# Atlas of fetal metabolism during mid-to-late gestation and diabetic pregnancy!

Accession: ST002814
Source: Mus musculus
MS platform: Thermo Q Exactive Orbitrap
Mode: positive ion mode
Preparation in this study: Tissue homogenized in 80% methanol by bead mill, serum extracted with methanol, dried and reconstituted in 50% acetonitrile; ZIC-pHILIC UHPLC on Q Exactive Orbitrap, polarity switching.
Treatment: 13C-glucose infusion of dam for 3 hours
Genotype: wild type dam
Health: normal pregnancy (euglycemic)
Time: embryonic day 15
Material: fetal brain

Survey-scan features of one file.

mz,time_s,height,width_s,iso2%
120.023,1017,1.2e4,233,-
102.013,1017,6.9e3,191,-
162.070,1017,6.8e3,205,-
384.219,1017,5.7e3,114,-
321.911,1017,5.3e3,69,-
95.040,1017,4.8e3,86,-
270.180,1017,4.3e3,24,-
269.003,1020,8.9e3,171,-
217.081,1020,6.0e3,65,-
118.050,1020,5.7e3,209,-
250.179,1020,4.5e3,34,-
421.320,1020,4.1e3,31,-
212.136,1024,1.7e4,72,-
212.111,1024,1.3e4,208,-
203.993,1024,7.8e3,191,-
144.042,1024,6.6e3,198,-
136.946,1024,6.3e3,195,-
192.159,1024,5.5e3,24,-
110.060,1024,5.2e3,110,-
342.168,1024,4.8e3,100,-
174.013,1024,4.7e3,31,-
214.179,1024,4.5e3,17,-
189.148,1024,4.3e3,41,-
212.127,1027,4.8e4,56,-
212.174,1027,2.8e4,21,-
437.897,1027,5.9e3,146,-
232.117,1027,5.7e3,86,-
143.070,1027,5.5e3,104,-
294.055,1027,5.4e3,73,-
100.024,1027,4.5e3,55,-
199.995,1031,2.0e4,209,-
418.891,1031,1.5e4,194,-
274.943,1031,1.4e4,209,-
215.973,1031,1.2e4,163,-
96.957,1031,1.1e4,309,-
156.002,1031,8.1e3,131,-
282.972,1031,7.4e3,212,-
222.945,1031,7.0e3,146,-
199.979,1031,6.8e3,139,-
273.959,1034,4.2e4,205,-
178.968,1034,1.1e4,124,-
272.257,1034,4.2e3,24,-
195.982,1037,2.8e4,194,-
374.902,1037,1.7e4,215,-
183.137,1037,6.5e3,292,-
219.982,1041,3.5e4,226,-
296.925,1041,2.6e4,163,-
359.921,1041,1.0e4,191,-
384.903,1041,7.3e3,52,-
220.919,1041,5.8e3,142,-
255.231,1041,4.5e3,69,-
160.108,1041,4.3e3,48,-
139.075,1041,4.2e3,21,-
212.012,1044,3.1e4,45,-
196.966,1044,1.1e4,173,-
356.004,1044,8.1e3,288,-
213.184,1044,6.3e3,176,-
278.927,1044,5.7e3,41,-
205.118,1044,4.6e3,35,-
299.955,1044,4.6e3,31,-
438.838,1044,4.5e3,45,-
212.051,1048,1.5e4,41,-
156.990,1048,7.4e3,38,-
378.872,1048,6.9e3,86,-
314.048,1048,6.8e3,208,-
122.096,1048,5.4e3,42,-
258.928,1048,5.1e3,73,-
138.066,1048,4.6e3,41,-
198.961,1051,1.4e4,90,-
422.863,1051,9.3e3,114,-
100.039,1051,4.4e3,51,-
92.071,1051,4.4e3,42,-
306.927,1055,8.7e3,83,-
81.017,1055,5.7e3,240,-
127.075,1055,4.6e3,31,-
244.933,1058,5.8e3,31,-
203.955,1061,3.3e4,247,-
212.033,1061,1.8e4,226,-
362.896,1061,1.8e4,51,-
340.914,1061,1.8e4,149,-
136.949,1061,1.8e4,226,-
166.974,1061,1.4e4,187,-
262.937,1061,1.2e4,69,-
298.921,1061,1.1e4,79,-
260.911,1061,1.0e4,76,-
232.190,1061,5.3e3,62,-
94.065,1061,4.9e3,41,-
111.080,1061,4.4e3,20,-
153.050,1061,4.3e3,24,-
120.972,1065,6.2e4,295,13
218.895,1065,8.8e3,124,-
280.910,1065,7.8e3,38,-
200.950,1065,6.1e3,52,-
490.868,1065,5.1e3,17,-
186.185,1065,4.0e3,38,-
162.928,1069,3.4e4,233,-
212.115,1069,1.3e4,41,-
212.069,1069,1.3e4,34,-
264.933,1069,1.2e4,48,-
215.076,1069,8.3e3,299,-
161.998,1069,7.0e3,285,-
380.019,1069,6.6e3,55,-
78.956,1069,6.1e3,86,-
224.940,1069,5.8e3,34,-
188.027,1069,5.2e3,17,-
189.113,1069,4.5e3,38,-
164.929,1072,4.8e4,55,-
256.058,1072,4.6e4,306,-
218.948,1072,3.3e4,62,-
212.074,1072,1.7e4,38,-
184.961,1072,1.6e4,79,-
406.886,1072,1.5e4,48,-
340.040,1072,1.4e4,48,-
284.926,1072,7.9e3,45,-
244.902,1072,7.9e3,45,-
242.909,1072,7.8e3,24,-
524.855,1072,7.5e3,27,-
162.045,1072,7.0e3,110,-
462.856,1072,6.9e3,27,-
146.925,1072,6.6e3,27,-
310.911,1072,5.4e3,20,-
156.138,1072,4.9e3,31,-
220.177,1072,4.9e3,51,-
139.029,1072,4.8e3,65,-
135.080,1072,4.8e3,20,-
251.200,1072,4.5e3,27,-
240.930,1072,4.4e3,17,-
186.943,1075,1.1e5,55,16
202.921,1075,7.6e4,55,-
140.971,1075,6.1e4,79,-
296.050,1075,2.2e4,52,-
328.909,1075,1.2e4,34,-
284.919,1075,1.1e4,38,-
126.052,1075,6.8e3,83,-
304.925,1075,6.3e3,13,-
252.024,1075,5.7e3,27,-
118.005,1075,5.3e3,41,-
226.936,1079,9.4e4,41,12
292.907,1079,6.7e4,31,14
206.943,1079,4.9e4,34,-
268.892,1079,4.9e4,34,-
180.963,1079,3.2e4,51,-
250.932,1079,2.7e4,38,-
186.911,1079,2.0e4,38,-
228.950,1079,1.9e4,82,-
362.022,1079,1.8e4,34,-
402.014,1079,1.5e4,31,-
204.922,1079,1.2e4,34,-
306.901,1079,8.7e3,21,-
424.022,1079,8.3e3,27,-
144.138,1079,6.9e3,320,-
450.849,1079,6.1e3,17,-
542.855,1079,5.3e3,14,-
484.893,1082,5.1e4,27,-
358.878,1082,4.6e4,27,15
398.871,1082,3.4e4,24,-
464.842,1082,3.1e4,27,-
308.884,1082,2.8e4,28,-
212.175,1082,2.7e4,41,-
312.906,1082,2.4e4,27,-
374.855,1082,2.1e4,24,-
226.903,1082,2.1e4,31,-
356.896,1082,2.0e4,24,-
266.896,1082,1.4e4,24,-
414.848,1082,1.3e4,24,-
286.927,1082,1.3e4,31,-
396.874,1082,6.4e3,14,-
530.812,1085,2.0e4,17,-
378.878,1085,1.8e4,34,-
570.808,1085,1.4e4,31,-
444.849,1085,1.3e4,31,-
636.777,1085,1.3e4,14,-
440.877,1085,8.6e3,21,-
546.791,1085,7.8e3,24,-
506.849,1085,7.6e3,24,-
123.117,1085,6.6e3,353,-
403.884,1089,6.3e3,14,-
159.101,1089,5.3e3,38,-
261.120,1092,2.7e4,323,-
696.817,1092,2.0e4,24,-
517.863,1092,9.9e3,14,-
581.835,1092,9.4e3,17,-
562.814,1092,7.0e3,14,-
678.786,1092,6.1e3,17,-
72.081,1096,9.8e4,285,-
694.845,1096,5.7e4,31,-
674.836,1096,5.7e4,24,-
663.845,1096,4.2e4,24,-
705.836,1096,4.0e4,24,-
621.854,1096,3.7e4,24,-
778.827,1096,3.7e4,31,-
769.809,1096,3.6e4,24,-
530.829,1096,2.0e4,28,-
946.792,1096,1.6e4,24,-
873.801,1096,1.6e4,20,-
782.773,1096,1.5e4,28,-
990.755,1096,1.4e4,24,-
759.319,1096,1.3e4,14,-
257.098,1096,1.2e4,38,-
707.808,1096,1.1e4,17,-
623.826,1096,9.6e3,21,-
833.781,1096,9.0e3,17,-
633.347,1096,9.0e3,17,-
706.338,1096,8.2e3,14,-
539.844,1096,8.0e3,14,-
300.201,1096,6.9e3,107,-
592.800,1096,6.8e3,14,-
537.872,1096,6.2e3,14,-
644.337,1096,6.1e3,14,-
380.899,1099,1.8e5,34,-
526.881,1099,1.5e5,31,5
632.845,1099,1.3e5,31,-
716.827,1099,1.2e5,28,-
800.809,1099,9.8e4,24,-
486.863,1099,9.5e4,31,-
570.845,1099,7.8e4,31,-
446.844,1099,7.3e4,31,-
884.791,1099,7.1e4,24,-
654.827,1099,6.7e4,28,-
610.863,1099,6.3e4,31,-
758.818,1099,4.9e4,24,-
676.808,1099,4.5e4,28,-
738.808,1099,4.5e4,24,-
968.773,1099,4.5e4,24,-
727.817,1099,3.7e4,24,-
842.800,1099,3.7e4,24,-
822.790,1099,3.7e4,24,-
643.836,1099,3.6e4,24,-
592.826,1099,3.5e4,28,-
811.799,1099,3.3e4,24,-
590.854,1099,3.2e4,24,-
508.845,1099,3.2e4,31,-
853.790,1099,3.0e4,20,-
142.005,1099,3.0e4,113,-
926.782,1099,3.0e4,24,-
698.791,1099,2.9e4,31,-
614.809,1099,2.9e4,28,-
601.844,1099,2.8e4,27,-
552.808,1099,2.8e4,28,-
747.827,1099,2.8e4,24,-
486.837,1099,2.7e4,28,-
895.782,1099,2.4e4,21,-
937.773,1099,2.3e4,20,-
559.854,1099,2.2e4,24,-
780.799,1099,2.0e4,17,-
128.948,1099,1.9e4,17,-
216.066,1099,1.9e4,62,-
128.914,1099,1.8e4,27,-
831.809,1099,1.7e4,24,-
864.780,1099,1.7e4,20,-
862.809,1099,1.6e4,24,-
612.835,1099,1.6e4,24,-
948.761,1099,1.3e4,17,-
928.754,1099,1.3e4,20,-
665.817,1099,1.3e4,17,-
405.198,1099,1.3e4,41,-
801.310,1099,1.1e4,17,-
927.283,1099,1.1e4,14,-
717.328,1099,1.0e4,17,-
675.337,1099,9.6e3,24,-
885.292,1099,9.4e3,17,-
770.310,1099,9.3e3,14,-
728.319,1099,8.8e3,17,-
128.947,1099,8.5e3,28,-
804.754,1099,8.4e3,20,-
664.347,1099,8.2e3,14,-
917.763,1099,7.7e3,14,-
686.329,1099,7.7e3,17,-
957.783,1099,7.4e3,14,-
604.806,1099,7.0e3,17,-
190.143,1099,6.5e3,278,-
274.935,1103,1.7e5,24,-
340.880,1103,1.6e5,31,-
402.881,1103,1.2e5,34,-
358.917,1103,1.2e5,31,-
548.863,1103,1.1e5,31,-
380.873,1103,8.7e4,31,-
424.863,1103,8.4e4,31,-
464.881,1103,7.5e4,31,-
212.935,1103,7.3e4,24,-
252.927,1103,6.6e4,31,-
685.826,1103,3.7e4,24,-
442.899,1103,3.5e4,31,-
208.938,1103,3.5e4,38,-
906.773,1103,3.3e4,24,-
789.818,1103,2.9e4,24,-
105.042,1103,2.8e4,27,-
579.863,1103,2.3e4,24,-
979.764,1103,2.1e4,17,-
147.998,1103,1.9e4,27,-
358.891,1103,1.6e4,24,-
636.791,1103,1.5e4,20,-
915.792,1103,1.5e4,17,-
760.791,1103,1.5e4,24,-
168.938,1103,1.0e4,28,-
168.969,1103,9.5e3,31,-
844.771,1103,9.3e3,24,-
749.798,1103,9.1e3,21,-
528.853,1103,9.1e3,21,-
720.773,1103,9.1e3,28,-
843.302,1103,8.2e3,17,-
622.356,1103,7.6e3,14,-
104.008,1103,6.9e3,14,-
536.163,1103,5.6e3,187,-
724.813,1106,2.1e4,14,-
128.992,1106,2.0e4,17,-
90.111,1106,1.8e4,274,-
682.822,1106,1.8e4,14,-
850.786,1106,1.6e4,14,-
165.012,1106,1.2e4,31,-
861.777,1106,1.2e4,17,-
143.984,1106,1.2e4,28,-
129.127,1106,1.1e4,492,-
598.840,1106,9.9e3,24,-
609.831,1106,8.3e3,21,-
88.058,1106,6.0e3,21,-
640.831,1109,2.0e4,14,-
808.795,1109,1.7e4,21,-
766.804,1109,1.6e4,14,-
735.804,1109,1.5e4,17,-
671.831,1109,1.3e4,24,-
629.840,1109,1.2e4,21,-
137.132,1109,8.4e3,350,-
118.005,1109,5.0e3,24,-
290.883,1113,7.9e4,17,-
334.872,1113,7.9e4,17,-
542.855,1113,5.2e4,14,-
396.873,1113,4.7e4,17,-
356.854,1113,4.3e4,14,-
648.818,1113,3.8e4,14,-
418.855,1113,3.1e4,14,-
564.837,1113,3.0e4,14,-
396.847,1113,2.8e4,14,-
502.836,1113,2.6e4,14,-
480.855,1113,2.2e4,14,-
440.837,1113,1.6e4,14,-
142.122,1113,8.4e3,330,-
250.891,1116,1.8e5,17,-
312.891,1116,9.2e4,17,-
290.909,1116,3.3e4,17,-
186.917,1116,2.9e4,17,-
228.909,1116,2.8e4,21,-
374.891,1116,2.1e4,17,-
268.901,1116,1.7e4,14,-
84.912,1116,1.7e4,24,-
144.908,1116,1.1e4,14,-
239.148,1116,7.5e3,313,-
162.045,1116,7.3e3,17,-
81.017,1116,6.0e3,31,-
266.864,1120,1.5e5,17,-
328.864,1120,7.3e4,14,-
350.846,1120,5.5e4,14,-
306.857,1120,4.9e4,17,-
412.846,1120,3.4e4,14,-
390.864,1120,1.6e4,17,-
308.881,1120,7.6e3,14,-
202.891,1123,5.2e4,31,-
590.776,1123,4.2e4,17,-
306.883,1123,4.0e4,24,-
244.883,1123,4.0e4,27,-
322.831,1123,3.9e4,14,-
366.820,1123,3.9e4,14,-
428.820,1123,3.7e4,14,-
628.732,1123,2.9e4,14,-
406.839,1123,2.2e4,27,-
156.945,1123,1.9e4,24,-
528.776,1123,1.9e4,14,-
490.820,1123,1.5e4,14,-
136.946,1123,9.9e3,21,-
282.838,1127,1.5e5,31,-
344.838,1127,7.6e4,31,-
444.794,1127,4.7e4,27,-
80.954,1127,4.4e4,37,-
382.794,1127,4.2e4,30,-
284.836,1127,2.9e4,31,-
728.688,1127,2.4e4,17,-
506.795,1127,2.2e4,30,-
544.751,1127,2.2e4,30,-
94.918,1127,1.6e4,14,-
828.643,1127,1.5e4,17,-
446.792,1127,1.4e4,27,-
482.750,1127,1.3e4,41,-
384.792,1127,1.1e4,30,-
625.727,1127,1.0e4,24,-
124.943,1127,1.0e4,24,-
228.006,1127,8.0e3,24,-
606.750,1130,5.2e4,30,-
644.706,1130,3.9e4,34,-
338.805,1130,3.2e4,30,-
744.661,1130,2.6e4,44,-
421.171,1130,2.6e4,78,-
608.748,1130,2.1e4,24,-
164.897,1130,1.9e4,30,-
706.705,1130,1.9e4,30,-
646.704,1130,1.8e4,37,-
944.574,1130,1.6e4,31,-
346.836,1130,1.5e4,27,-
782.615,1130,1.5e4,34,-
746.660,1130,1.4e4,41,-
160.955,1130,1.3e4,24,-
